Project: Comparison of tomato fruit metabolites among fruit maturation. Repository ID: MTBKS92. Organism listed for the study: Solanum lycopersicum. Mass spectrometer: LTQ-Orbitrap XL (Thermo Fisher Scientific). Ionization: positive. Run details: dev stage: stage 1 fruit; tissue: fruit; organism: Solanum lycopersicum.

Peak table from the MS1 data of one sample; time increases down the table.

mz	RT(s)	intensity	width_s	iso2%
753.406	1657	4.5e4	11	-
592.421	1659	3.0e4	11	-
199.206	1661	4.5e4	17	-
1048.569	1661	3.4e4	9	-
110.060	1661	3.1e4	25	-
199.207	1663	5.1e4	15	-
149.023	1666	3.3e4	126	-
199.214	1670	4.5e4	11	-
264.232	1672	6.8e4	13	-
235.175	1678	5.9e4	13	-
420.259	1680	3.8e4	289	-
542.259	1682	1.2e5	11	-
327.082	1683	5.6e4	21	-
577.737	1683	3.1e4	42	-
577.724	1685	2.9e4	23	-
167.013	1687	7.2e4	593	-
408.259	1689	3.5e4	105	-
257.222	1689	3.3e4	13	-
578.089	1693	3.2e4	31	-
327.073	1695	4.5e4	13	-
602.310	1695	3.9e4	10	-
327.066	1697	3.3e4	11	-
402.249	1699	2.9e4	10	-
577.897	1701	3.5e4	12	-
260.149	1701	3.0e4	42	-
577.754	1701	2.9e4	6	-
327.076	1703	4.0e4	19	-
199.215	1705	5.4e4	10	-
214.180	1706	1.7e5	32	-
239.164	1706	3.4e4	240	-
235.176	1706	3.0e4	10	-
577.722	1716	3.8e4	21	-
235.175	1722	5.1e4	13	-
151.035	1722	3.3e4	255	-
577.857	1722	3.3e4	40	-
318.227	1725	4.9e4	278	-
235.187	1725	3.6e4	38	-
577.896	1729	3.1e4	11	-
577.848	1733	3.1e4	10	-
577.989	1733	3.1e4	12	-
